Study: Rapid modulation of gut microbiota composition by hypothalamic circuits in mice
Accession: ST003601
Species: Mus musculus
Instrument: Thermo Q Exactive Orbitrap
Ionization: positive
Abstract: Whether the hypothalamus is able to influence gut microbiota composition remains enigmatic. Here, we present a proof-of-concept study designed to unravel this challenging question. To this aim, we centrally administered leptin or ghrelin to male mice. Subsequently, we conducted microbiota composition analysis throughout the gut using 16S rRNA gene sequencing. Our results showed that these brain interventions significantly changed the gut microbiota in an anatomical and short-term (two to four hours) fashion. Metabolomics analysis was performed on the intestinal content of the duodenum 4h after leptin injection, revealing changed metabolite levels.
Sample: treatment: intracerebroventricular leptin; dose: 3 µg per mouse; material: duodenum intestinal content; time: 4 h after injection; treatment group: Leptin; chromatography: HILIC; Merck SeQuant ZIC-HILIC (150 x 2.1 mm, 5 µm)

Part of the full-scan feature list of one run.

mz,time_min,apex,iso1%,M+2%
178.1226,4.28,6.4e4,-,-
496.3261,4.28,6.0e4,-,-
513.3527,4.28,5.2e4,-,-
243.1492,4.28,4.9e4,-,-
191.1545,4.28,3.8e4,-,-
187.1076,4.28,3.6e4,-,-
100.0756,4.33,1.3e6,-,-
188.2008,4.33,1.3e6,9,-
129.1385,4.33,6.0e5,-,-
446.3992,4.33,4.6e5,-,-
239.1388,4.33,3.0e5,17,-
320.1600,4.33,1.8e5,-,-
767.3997,4.33,1.3e5,46,-
268.2239,4.33,1.0e5,-,-
790.5587,4.33,9.9e4,43,-
204.1494,4.33,8.5e4,-,-
601.3549,4.33,8.0e4,-,-
417.2340,4.33,6.5e4,-,-
472.2762,4.33,5.7e4,-,-
484.3783,4.33,5.1e4,-,-
156.1383,4.33,3.8e4,-,-
269.1007,4.38,1.1e6,-,-
137.0645,4.38,3.1e5,-,-
67.0248,4.38,2.2e5,-,-
240.1954,4.38,1.4e5,-,-
162.1276,4.38,1.0e5,-,-
194.1538,4.38,9.3e4,-,-
208.1695,4.38,8.1e4,-,-
141.1022,4.38,4.7e4,-,-
422.4894,4.38,4.6e4,-,-
170.0963,4.38,3.4e4,-,-
142.1227,4.38,3.2e4,-,-
444.3831,4.44,1.2e6,30,-
102.0661,4.44,6.6e5,-,-
764.5434,4.44,4.6e5,47,-
792.5748,4.44,3.4e5,46,-
226.2163,4.44,2.2e5,-,-
414.3359,4.44,2.2e5,-,-
196.1695,4.44,2.2e5,-,-
794.5896,4.44,2.0e5,36,-
373.2074,4.44,1.9e5,-,-
432.3832,4.44,1.7e5,-,-
201.1386,4.44,1.7e5,-,-
79.9898,4.44,1.5e5,-,-
166.0722,4.44,1.3e5,-,-
252.1699,4.44,1.2e5,-,-
172.2058,4.44,9.1e4,-,-
577.5182,4.44,8.7e4,-,-
332.2977,4.44,8.7e4,-,-
470.2603,4.44,8.6e4,-,-
312.1300,4.44,8.4e4,-,-
749.5316,4.44,6.6e4,-,-
681.4932,4.44,6.5e4,92,-
573.3560,4.44,6.4e4,-,-
216.0687,4.44,6.3e4,-,-
117.0739,4.44,5.6e4,-,-
427.2544,4.44,5.5e4,-,-
498.3244,4.44,4.3e4,-,-
766.5590,4.49,1.0e6,46,-
137.0379,4.49,7.4e5,-,-
84.0574,4.49,7.0e5,-,-
67.0418,4.49,3.8e5,-,-
442.3674,4.49,2.4e5,35,-
272.1964,4.49,2.3e5,-,-
81.0422,4.49,1.2e5,-,-
361.1711,4.49,1.2e5,-,-
179.0636,4.49,1.1e5,-,-
868.4576,4.49,9.8e4,-,-
197.0919,4.49,9.4e4,-,-
290.1341,4.49,9.1e4,-,-
82.0526,4.49,7.8e4,-,-
780.5737,4.49,6.9e4,-,-
139.0864,4.49,5.8e4,-,-
578.5215,4.49,5.7e4,-,-
125.0709,4.49,4.9e4,-,-
372.3464,4.49,4.8e4,-,-
70.0652,4.49,4.0e4,-,-
119.0895,4.49,3.7e4,-,-
98.0713,4.49,3.4e4,-,-
178.0721,4.55,1.1e6,-,-
885.5708,4.55,6.3e5,45,11
274.0806,4.55,6.3e5,-,-
154.0720,4.55,5.6e5,-,-
159.0276,4.55,5.5e5,-,-
94.0525,4.55,4.4e5,-,-
110.0348,4.55,3.5e5,-,-
119.0347,4.55,2.7e5,-,-
883.5545,4.55,2.3e5,-,-
284.2943,4.55,1.5e5,-,-
160.0618,4.55,1.3e5,-,-
636.3411,4.55,1.2e5,-,-
634.3255,4.55,1.2e5,-,-
272.1599,4.55,1.2e5,-,-
250.1042,4.55,1.1e5,-,-
401.2392,4.55,8.5e4,-,-
250.1548,4.55,8.1e4,-,-
282.1191,4.55,8.1e4,-,-
129.1021,4.55,6.9e4,-,-
197.0780,4.55,6.4e4,-,-
168.1230,4.55,5.9e4,-,-
